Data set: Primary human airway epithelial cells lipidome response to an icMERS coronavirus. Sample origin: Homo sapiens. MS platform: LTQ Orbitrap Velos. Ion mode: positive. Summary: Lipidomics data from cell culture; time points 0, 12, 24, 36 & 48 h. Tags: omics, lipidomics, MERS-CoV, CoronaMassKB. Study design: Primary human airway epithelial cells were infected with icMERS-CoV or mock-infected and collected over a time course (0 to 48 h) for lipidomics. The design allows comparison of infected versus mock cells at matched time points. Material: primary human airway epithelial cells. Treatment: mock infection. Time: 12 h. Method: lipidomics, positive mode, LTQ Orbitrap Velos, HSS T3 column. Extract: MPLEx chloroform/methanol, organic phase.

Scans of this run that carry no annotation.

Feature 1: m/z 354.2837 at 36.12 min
{103.071, 999} {118.160, 36} {175.092, 609} {294.217, 23} {335.346, 33} {337.272, 338}

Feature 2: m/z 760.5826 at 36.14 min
{183.975, 999} {281.070, 108} {282.014, 27} {283.090, 61} {355.222, 28} {429.157, 31} {431.170, 64} {433.311, 46} {503.263, 87} {504.245, 75} {505.167, 100} {575.613, 62} {675.319, 29} {697.396, 28} {716.453, 29} {717.286, 41} {742.622, 142} {743.594, 134}

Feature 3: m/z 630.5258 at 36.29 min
{431.507, 26} {432.451, 63} {475.486, 53} {476.513, 117} {517.532, 107} {518.481, 999} {519.437, 35} {544.553, 59} {612.596, 29} {613.486, 26}

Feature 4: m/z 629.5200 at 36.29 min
{363.272, 17} {364.277, 10} {431.335, 196} {461.333, 29} {475.397, 77} {487.398, 21} {500.410, 12} {517.395, 360} {543.459, 86} {557.478, 11} {614.495, 11} {629.519, 999}

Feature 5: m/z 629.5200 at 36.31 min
{364.395, 43} {431.404, 222} {461.503, 47} {475.551, 61} {476.572, 21} {487.504, 73} {517.479, 999} {518.425, 33} {543.573, 174} {599.733, 22} {611.490, 26} {612.555, 31}

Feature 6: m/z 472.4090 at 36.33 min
{103.090, 69} {193.031, 78} {353.224, 88} {356.437, 78} {387.146, 326} {388.125, 101} {409.234, 154} {412.230, 188} {413.147, 191} {414.314, 107} {415.420, 109} {417.337, 92} {430.711, 87} {431.404, 94} {437.412, 121} {454.297, 423} {455.253, 999} {456.304, 95}

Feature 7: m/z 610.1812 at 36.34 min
{149.044, 537} {167.055, 187} {221.084, 594} {222.084, 266} {239.094, 305} {240.094, 198} {281.050, 239} {282.051, 216} {285.009, 962} {286.009, 698} {299.061, 384} {300.061, 304} {344.974, 123} {355.069, 590} {356.069, 999} {401.983, 221} {418.993, 127} {419.993, 211}

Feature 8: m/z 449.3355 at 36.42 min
{109.126, 46} {223.189, 48} {307.311, 102} {347.338, 60} {349.348, 44} {361.385, 54} {364.174, 76} {389.340, 311} {391.274, 114} {392.393, 40} {393.360, 37} {405.288, 41} {413.196, 90} {431.410, 999} {432.444, 198} {433.253, 135} {438.397, 37} {440.401, 59}

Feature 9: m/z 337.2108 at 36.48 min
{137.122, 103} {165.159, 131} {181.075, 74} {193.203, 76} {233.150, 67} {235.241, 61} {237.113, 70} {249.175, 71} {263.237, 64} {277.261, 185} {278.108, 61} {279.090, 102} {295.225, 101} {296.021, 70} {301.365, 226} {302.323, 117} {319.385, 999} {320.338, 174}

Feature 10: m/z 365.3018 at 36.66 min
{141.029, 59} {165.170, 89} {179.170, 70} {203.117, 52} {211.176, 78} {221.198, 57} {235.286, 61} {239.200, 73} {249.300, 99} {253.239, 82} {267.332, 75} {305.190, 64} {307.285, 94} {308.205, 42} {309.329, 128} {321.124, 59} {329.189, 113} {347.364, 999}

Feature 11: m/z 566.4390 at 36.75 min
{369.384, 518} {454.471, 118} {479.502, 125} {481.319, 184} {482.396, 131} {505.270, 93} {506.268, 270} {507.321, 138} {508.357, 170} {509.376, 168} {511.403, 300} {523.364, 92} {530.094, 227} {531.432, 277} {538.887, 100} {548.417, 843} {549.536, 999} {557.751, 120}

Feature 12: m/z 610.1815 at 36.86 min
{149.044, 161} {167.055, 52} {221.084, 251} {225.042, 25} {239.094, 161} {281.050, 118} {285.009, 292} {299.061, 213} {344.976, 45} {355.069, 999} {373.079, 27} {400.983, 96} {415.035, 92} {418.993, 80}

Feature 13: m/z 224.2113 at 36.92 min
{98.058, 47} {110.056, 259} {112.136, 39} {124.067, 951} {125.029, 124} {138.121, 580} {139.113, 62} {152.136, 999} {153.137, 62} {164.196, 124} {178.134, 49} {181.130, 115} {182.111, 76} {206.265, 127} {207.129, 260}

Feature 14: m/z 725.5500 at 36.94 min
{414.355, 24} {451.353, 20} {605.389, 27} {627.690, 241} {628.701, 75} {629.618, 999} {630.698, 70} {631.636, 383} {640.437, 55} {641.229, 42} {664.505, 21} {665.471, 28} {666.635, 126} {667.647, 45} {682.318, 30} {707.373, 113} {708.529, 102} {717.261, 45}

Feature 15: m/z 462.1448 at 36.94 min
{106.904, 253} {109.101, 310} {109.879, 285} {118.930, 262} {121.893, 243} {138.937, 283} {149.044, 498} {168.032, 268} {185.235, 252} {221.170, 255} {269.178, 267} {341.018, 612} {359.025, 999} {417.248, 275} {429.085, 560} {444.424, 426} {445.728, 248}

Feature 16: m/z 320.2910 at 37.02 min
{136.051, 76} {158.109, 78} {191.861, 245} {201.204, 125} {204.149, 71} {238.068, 85} {241.297, 139} {249.276, 76} {251.282, 82} {257.288, 67} {259.299, 205} {261.161, 181} {262.025, 189} {276.343, 119} {277.348, 114} {278.982, 86} {285.255, 122} {302.071, 999}

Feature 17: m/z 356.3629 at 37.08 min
{103.068, 86} {104.123, 128} {176.991, 97} {184.196, 203} {212.220, 93} {268.049, 96} {283.131, 121} {284.305, 113} {294.157, 86} {296.333, 247} {298.373, 92} {299.131, 119} {300.316, 598} {311.973, 97} {320.228, 142} {338.323, 999} {339.218, 757} {340.132, 86}

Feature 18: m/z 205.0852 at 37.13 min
{104.093, 113} {134.177, 76} {144.115, 34} {145.081, 79} {146.971, 90} {149.097, 999} {156.091, 55} {159.134, 38} {163.126, 389} {163.944, 224} {169.216, 100} {177.210, 336} {187.198, 224}

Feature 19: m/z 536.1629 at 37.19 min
{149.044, 460} {167.055, 169} {221.084, 92} {223.063, 100} {225.042, 32} {239.094, 63} {281.050, 525} {299.061, 999} {341.016, 70} {344.975, 200} {355.069, 20} {359.027, 155} {415.035, 443} {503.106, 27}

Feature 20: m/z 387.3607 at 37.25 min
{85.050, 155} {179.134, 48} {189.155, 49} {193.145, 88} {207.153, 76} {219.221, 145} {221.232, 84} {233.225, 185} {243.275, 69} {247.286, 98} {259.304, 75} {261.263, 134} {273.268, 65} {275.305, 117} {287.305, 318} {301.358, 80} {369.403, 999} {370.372, 155}

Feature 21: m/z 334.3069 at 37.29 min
{97.095, 222} {99.104, 213} {101.127, 144} {109.144, 181} {115.106, 199} {117.077, 116} {149.843, 143} {151.184, 241} {249.109, 218} {250.104, 186} {257.258, 142} {274.196, 199} {277.025, 207} {288.264, 127} {291.131, 116} {316.281, 999} {317.286, 913} {326.799, 116}

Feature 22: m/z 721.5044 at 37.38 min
{184.045, 423} {437.188, 208} {535.791, 304} {597.585, 215} {601.384, 260} {632.526, 168} {636.649, 236} {637.273, 381} {641.436, 207} {661.362, 366} {662.718, 258} {663.661, 475} {664.453, 284} {677.279, 199} {686.533, 242} {702.911, 621} {703.757, 999} {704.678, 397}

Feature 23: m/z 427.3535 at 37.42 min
{129.062, 154} {183.213, 62} {185.001, 89} {267.133, 49} {269.190, 999} {287.263, 233} {297.149, 94} {301.215, 43} {315.288, 131} {343.055, 116} {367.320, 226} {369.339, 120} {371.386, 95} {383.279, 57} {385.206, 51} {391.403, 51} {409.316, 588} {410.396, 144}

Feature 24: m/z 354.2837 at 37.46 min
{103.066, 999} {175.112, 643} {267.112, 39} {270.052, 21} {336.341, 164} {337.282, 377}

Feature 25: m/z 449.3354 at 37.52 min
{123.146, 60} {179.137, 41} {309.309, 41} {319.265, 48} {323.366, 76} {361.201, 49} {364.097, 99} {365.206, 49} {388.850, 40} {390.914, 54} {393.386, 86} {405.101, 43} {407.123, 77} {408.179, 41} {413.361, 183} {431.347, 999} {432.375, 142} {433.224, 186}

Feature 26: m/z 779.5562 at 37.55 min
{477.390, 303} {609.397, 497} {659.298, 276} {663.402, 269} {681.803, 598} {690.181, 322} {694.380, 804} {695.137, 745} {717.589, 599} {719.669, 999} {720.525, 380} {721.576, 616} {735.420, 915} {737.358, 327} {743.646, 720} {761.426, 890} {762.424, 644} {770.650, 293}

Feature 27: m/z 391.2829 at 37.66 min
{71.095, 134} {113.069, 368} {149.006, 999} {167.018, 210} {251.131, 29} {261.098, 239} {279.113, 981} {279.826, 49} {373.302, 41}

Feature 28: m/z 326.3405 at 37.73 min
{132.112, 193} {139.105, 122} {141.107, 105} {166.070, 160} {180.143, 108} {183.209, 227} {251.094, 157} {252.308, 116} {262.126, 120} {266.210, 356} {267.242, 348} {282.180, 103} {284.273, 580} {290.260, 118} {291.271, 138} {298.323, 274} {308.276, 999} {309.338, 377}

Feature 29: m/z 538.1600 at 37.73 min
{149.044, 956} {150.043, 136} {151.041, 248} {167.055, 377} {281.050, 493} {282.050, 247} {283.047, 604} {299.060, 903} {300.061, 425} {301.058, 999} {322.914, 172} {344.974, 185} {345.974, 146} {346.973, 509} {361.024, 198} {417.034, 336} {419.850, 469} {478.865, 139}

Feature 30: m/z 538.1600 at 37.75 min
{281.020, 78} {282.061, 50} {283.020, 113} {453.155, 21} {477.697, 28} {478.699, 41} {504.457, 29} {505.194, 340} {520.523, 106} {521.186, 999} {521.934, 43}

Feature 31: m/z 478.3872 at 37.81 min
{195.190, 28} {300.332, 999} {301.350, 29} {357.200, 34} {391.367, 54} {393.307, 86} {394.168, 40} {404.757, 37} {406.115, 30} {418.162, 105} {419.202, 68} {421.263, 37} {423.371, 34} {434.379, 41} {442.236, 60} {443.296, 50} {460.345, 423} {461.349, 305}

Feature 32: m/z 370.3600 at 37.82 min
{95.085, 20} {109.101, 30} {116.968, 85} {128.954, 25} {195.035, 652} {268.947, 32} {310.994, 33} {328.081, 32} {329.005, 38} {340.357, 26} {352.356, 999} {353.046, 22}

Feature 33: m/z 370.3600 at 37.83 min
{195.120, 24} {296.252, 22} {311.078, 22} {328.190, 59} {329.064, 117} {334.354, 24} {335.412, 58} {352.402, 999} {353.310, 168}

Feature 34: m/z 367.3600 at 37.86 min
{95.100, 50} {109.053, 74} {111.142, 105} {123.014, 105} {125.148, 80} {137.144, 118} {139.111, 53} {149.110, 120} {153.184, 63} {165.158, 55} {191.167, 136} {227.082, 52} {297.329, 60} {307.151, 67} {309.173, 109} {311.245, 66} {331.355, 323} {349.338, 999}

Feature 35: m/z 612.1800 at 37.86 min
{149.044, 225} {221.084, 279} {223.080, 127} {239.094, 173} {281.050, 139} {283.047, 98} {285.009, 276} {286.008, 101} {287.006, 219} {299.061, 196} {300.061, 92} {301.057, 153} {355.069, 585} {356.069, 382} {357.066, 999} {402.982, 120} {417.033, 147} {420.991, 94}

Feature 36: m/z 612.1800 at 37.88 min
{221.147, 57} {223.134, 24} {281.114, 79} {282.132, 45} {283.106, 38} {355.136, 503} {356.109, 379} {357.084, 999} {371.344, 35} {372.202, 33} {373.164, 34} {491.035, 30} {527.374, 66} {576.376, 20} {579.264, 107} {593.990, 62} {594.697, 70} {595.377, 122}

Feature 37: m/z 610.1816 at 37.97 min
{149.044, 210} {167.055, 76} {221.083, 276} {222.084, 134} {239.094, 168} {240.094, 102} {281.050, 109} {282.050, 67} {285.009, 268} {286.009, 201} {299.060, 179} {300.061, 152} {355.069, 706} {356.069, 999} {401.984, 88} {415.035, 71} {416.035, 113} {419.994, 71}

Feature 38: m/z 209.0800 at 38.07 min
{149.048, 573} {150.126, 30} {152.051, 128} {153.161, 67} {167.134, 381} {191.080, 999} {192.135, 62}

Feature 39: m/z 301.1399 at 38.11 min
{113.085, 76} {140.168, 227} {147.081, 94} {189.229, 83} {197.169, 124} {217.066, 84} {227.111, 168} {240.300, 98} {241.257, 200} {243.061, 141} {244.281, 126} {255.245, 538} {265.191, 287} {265.989, 115} {273.704, 138} {283.237, 999} {284.134, 211} {292.932, 210}

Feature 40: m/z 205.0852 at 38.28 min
{87.108, 53} {104.136, 226} {105.100, 302} {119.108, 201} {135.872, 93} {145.025, 431} {146.101, 160} {147.013, 413} {149.075, 999} {161.136, 75} {163.135, 863} {164.025, 455} {174.180, 173} {177.201, 437} {185.936, 59} {188.089, 736}

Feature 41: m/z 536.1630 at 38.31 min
{149.044, 489} {167.055, 181} {221.084, 96} {223.063, 93} {225.042, 32} {239.094, 68} {281.050, 564} {299.061, 999} {326.965, 21} {341.017, 71} {344.975, 225} {355.068, 25} {359.027, 169} {415.035, 454} {503.106, 31}

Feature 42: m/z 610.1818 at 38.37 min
{149.044, 154} {167.055, 66} {221.084, 252} {225.042, 22} {239.094, 152} {281.050, 123} {285.009, 287} {299.061, 218} {344.976, 51} {355.069, 999} {373.080, 21} {400.984, 95} {415.035, 100} {418.994, 82} {486.426, 43} {489.056, 23}

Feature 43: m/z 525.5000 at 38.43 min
{197.171, 76} {379.263, 76} {405.070, 86} {423.317, 85} {441.171, 178} {465.189, 364} {466.123, 69} {467.504, 354} {468.369, 111} {469.331, 109} {479.330, 81} {480.172, 71} {489.501, 156} {490.170, 76} {507.448, 999} {508.308, 454} {509.001, 516} {517.074, 201}

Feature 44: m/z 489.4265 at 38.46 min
{341.304, 102} {369.337, 100} {377.219, 82} {400.970, 149} {403.996, 118} {405.148, 162} {415.255, 83} {419.319, 102} {429.105, 405} {431.177, 107} {433.305, 186} {444.325, 93} {445.245, 123} {453.298, 135} {454.377, 79} {471.387, 999} {472.253, 454} {481.269, 315}

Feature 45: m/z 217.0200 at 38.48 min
{69.080, 24} {133.053, 25} {134.986, 28} {141.018, 40} {153.103, 29} {157.063, 959} {158.108, 328} {161.116, 34} {171.072, 25} {173.188, 273} {176.050, 254} {189.242, 31} {198.191, 270} {199.142, 999} {200.128, 79}

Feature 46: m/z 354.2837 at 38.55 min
{103.041, 999} {118.065, 24} {175.031, 690} {266.879, 24} {312.303, 652} {318.029, 20} {325.271, 29} {336.141, 130} {337.238, 387}

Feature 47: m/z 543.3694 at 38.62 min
{371.281, 176} {401.845, 150} {457.331, 155} {458.237, 212} {459.251, 155} {480.499, 226} {483.201, 404} {484.214, 197} {485.374, 438} {487.482, 461} {496.305, 368} {499.360, 154} {501.383, 125} {506.886, 153} {508.391, 591} {525.496, 999} {526.378, 949} {527.198, 225}

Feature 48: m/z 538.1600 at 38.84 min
{149.044, 627} {151.041, 165} {167.055, 273} {281.050, 484} {282.051, 219} {283.048, 557} {299.061, 836} {300.061, 397} {301.058, 999} {322.915, 113} {346.973, 177} {361.025, 214} {415.034, 119} {416.034, 160} {417.033, 982} {419.851, 210} {478.864, 424} {505.103, 195}

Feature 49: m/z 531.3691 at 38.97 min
{371.179, 302} {399.209, 275} {400.484, 233} {414.456, 214} {443.257, 277} {446.154, 340} {449.525, 242} {469.534, 288} {471.330, 999} {472.295, 279} {473.338, 950} {473.995, 248} {475.287, 528} {485.582, 228} {486.706, 269} {495.434, 268} {512.805, 529} {514.615, 315}

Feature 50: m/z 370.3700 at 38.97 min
{116.968, 136} {118.983, 21} {128.953, 24} {159.015, 30} {161.031, 31} {195.035, 999} {268.949, 72} {310.346, 105} {310.996, 72} {328.080, 23} {329.006, 83} {352.356, 238} {353.041, 24}

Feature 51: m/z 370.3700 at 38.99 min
{124.078, 42} {166.205, 31} {195.190, 155} {240.953, 31} {242.901, 28} {285.056, 67} {295.081, 65} {310.326, 180} {311.155, 52} {312.350, 85} {313.287, 45} {314.323, 30} {326.339, 42} {328.248, 77} {329.129, 279} {342.425, 41} {352.342, 999} {353.301, 383}

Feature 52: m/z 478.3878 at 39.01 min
{297.283, 134} {300.313, 355} {347.251, 109} {349.251, 170} {357.138, 153} {358.249, 120} {393.083, 218} {403.443, 115} {405.237, 182} {418.182, 132} {419.273, 285} {420.313, 95} {422.064, 120} {435.066, 111} {443.201, 162} {459.781, 181} {460.546, 999} {461.405, 531}

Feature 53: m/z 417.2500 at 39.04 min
{305.129, 180} {361.191, 999} {417.253, 118}

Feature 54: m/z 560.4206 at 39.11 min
{223.216, 51} {441.531, 50} {462.678, 90} {473.382, 999} {474.954, 54} {476.079, 53} {499.381, 159} {500.214, 81} {502.307, 71} {503.358, 56} {516.217, 96} {517.480, 139} {524.680, 56} {525.437, 66} {541.766, 151} {542.491, 291} {543.471, 275} {551.515, 139}

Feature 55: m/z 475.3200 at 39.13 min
{306.134, 33} {361.192, 119} {362.195, 632} {363.197, 999} {418.257, 263} {419.260, 950} {475.323, 287}

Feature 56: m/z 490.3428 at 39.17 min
{301.199, 80} {322.243, 53} {371.189, 140} {389.397, 59} {403.286, 99} {406.248, 84} {407.089, 114} {413.482, 69} {415.474, 54} {427.772, 66} {431.515, 206} {432.496, 56} {433.367, 138} {447.257, 103} {463.307, 83} {473.440, 999} {474.404, 248} {482.957, 213}

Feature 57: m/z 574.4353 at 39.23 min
{383.459, 130} {415.329, 105} {455.445, 93} {473.514, 999} {474.435, 500} {475.413, 946} {489.093, 250} {500.706, 133} {514.250, 99} {515.509, 147} {516.408, 227} {517.323, 152} {518.340, 132} {529.821, 101} {539.582, 178} {555.692, 484} {556.632, 842} {557.588, 596}

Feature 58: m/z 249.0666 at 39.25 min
{118.108, 222} {132.114, 999} {142.165, 27} {161.194, 32} {171.073, 27} {173.125, 30} {176.141, 37} {177.180, 27} {189.206, 53} {192.215, 125} {193.135, 68} {203.088, 27} {205.238, 32} {206.196, 46} {207.070, 70} {230.292, 33} {231.256, 213} {232.209, 54}

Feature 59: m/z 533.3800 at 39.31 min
{123.110, 29} {371.222, 43} {403.434, 66} {445.304, 52} {448.133, 84} {459.443, 102} {471.423, 40} {473.417, 999} {474.418, 889} {475.439, 147} {477.313, 35} {488.996, 44} {490.102, 53} {491.478, 34} {497.827, 50} {515.494, 502} {516.372, 76} {525.015, 91}

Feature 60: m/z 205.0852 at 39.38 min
{107.145, 32} {134.161, 80} {144.835, 270} {146.126, 52} {147.097, 141} {149.040, 999} {161.145, 165} {163.056, 386} {164.082, 147} {177.198, 55} {187.206, 254}

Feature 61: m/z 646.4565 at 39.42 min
{156.097, 483} {174.103, 999} {174.911, 60} {184.062, 43} {473.356, 67} {539.084, 54} {545.718, 44} {549.313, 46} {561.424, 95} {562.168, 49} {570.334, 43} {585.963, 87} {586.892, 46} {588.400, 50} {602.604, 75} {611.604, 47} {628.462, 926} {629.567, 353}

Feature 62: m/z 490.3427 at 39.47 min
{169.064, 88} {349.092, 106} {353.248, 90} {369.404, 165} {371.274, 131} {384.270, 121} {404.957, 392} {406.141, 185} {417.291, 93} {429.705, 109} {430.410, 180} {431.269, 110} {434.425, 336} {454.707, 93} {455.377, 134} {460.317, 94} {472.272, 999} {473.310, 801}

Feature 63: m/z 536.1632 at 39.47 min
{149.045, 482} {167.055, 183} {221.084, 100} {223.063, 99} {225.042, 31} {239.094, 60} {281.050, 561} {299.061, 999} {326.965, 22} {341.017, 68} {344.976, 211} {355.069, 23} {359.027, 158} {415.035, 425} {503.107, 28}

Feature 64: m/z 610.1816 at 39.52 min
{149.044, 148} {167.055, 61} {221.084, 253} {225.042, 27} {239.094, 142} {281.050, 119} {285.009, 300} {299.061, 222} {344.976, 53} {355.069, 999} {400.984, 85} {415.035, 91} {418.994, 86} {489.055, 21}

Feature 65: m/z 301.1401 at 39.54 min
{91.057, 15} {106.905, 18} {124.877, 15} {135.066, 14} {167.999, 18} {170.928, 15} {171.003, 16} {195.887, 15} {240.232, 86} {242.262, 14} {247.882, 16} {259.156, 14} {282.314, 44} {283.161, 17} {283.208, 19} {301.140, 999}

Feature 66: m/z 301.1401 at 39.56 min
{123.046, 235} {165.097, 96} {167.187, 91} {169.026, 88} {174.981, 224} {198.177, 88} {200.112, 259} {223.236, 106} {227.160, 228} {241.274, 408} {243.266, 122} {245.246, 277} {255.210, 144} {259.088, 476} {268.334, 223} {273.176, 220} {283.301, 999} {284.283, 386}

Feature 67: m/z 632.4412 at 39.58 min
{160.123, 217} {292.176, 102} {334.173, 149} {348.316, 99} {490.549, 95} {520.563, 160} {527.527, 286} {545.541, 422} {546.652, 142} {547.330, 440} {548.259, 117} {572.749, 132} {574.598, 207} {588.271, 164} {597.533, 148} {614.492, 999} {615.415, 440} {618.145, 145}

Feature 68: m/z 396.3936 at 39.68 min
{123.061, 52} {125.109, 44} {140.088, 45} {165.088, 48} {179.144, 49} {282.311, 98} {284.277, 178} {285.144, 68} {311.057, 61} {336.147, 127} {337.188, 110} {338.211, 91} {340.393, 63} {350.390, 67} {351.275, 77} {366.405, 54} {378.347, 999} {379.270, 529}

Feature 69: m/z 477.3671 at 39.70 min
{165.055, 53} {209.232, 89} {283.283, 55} {357.251, 67} {363.212, 81} {389.391, 58} {392.183, 58} {393.051, 115} {403.415, 81} {419.465, 125} {420.467, 65} {421.368, 142} {431.503, 82} {433.449, 58} {441.426, 155} {442.425, 59} {459.380, 999} {460.437, 440}

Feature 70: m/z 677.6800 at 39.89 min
{321.307, 29} {322.386, 35} {323.342, 24} {338.358, 507} {339.361, 999} {340.354, 567}

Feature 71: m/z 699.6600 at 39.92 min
{363.068, 141} {465.004, 82} {579.652, 278} {580.628, 110} {583.520, 85} {601.624, 999} {602.708, 444} {605.437, 98} {611.386, 84} {614.402, 288} {615.118, 244} {639.793, 358} {641.550, 223} {656.199, 93} {663.392, 93} {681.515, 300} {682.531, 331} {683.640, 87}

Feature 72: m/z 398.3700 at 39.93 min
{85.989, 46} {128.087, 90} {180.088, 59} {243.038, 48} {267.127, 79} {299.121, 368} {314.102, 64} {323.389, 47} {324.351, 47} {328.395, 66} {338.309, 999} {339.252, 59} {350.428, 51} {352.421, 187} {363.326, 69} {368.450, 195} {380.335, 658} {381.347, 411}

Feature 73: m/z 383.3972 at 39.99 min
{239.183, 51} {253.177, 53} {267.238, 102} {281.336, 37} {284.338, 118} {285.311, 467} {295.228, 80} {297.781, 64} {311.316, 37} {323.243, 206} {325.240, 77} {337.389, 47} {341.245, 78} {347.298, 162} {351.427, 76} {355.402, 132} {365.293, 999} {366.285, 233}

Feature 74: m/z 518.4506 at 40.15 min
{251.283, 44} {277.251, 26} {360.350, 116} {363.360, 107} {389.430, 29} {406.365, 999} {407.368, 31} {433.010, 23} {458.378, 35} {459.200, 20} {473.430, 26} {500.398, 51} {501.525, 57}
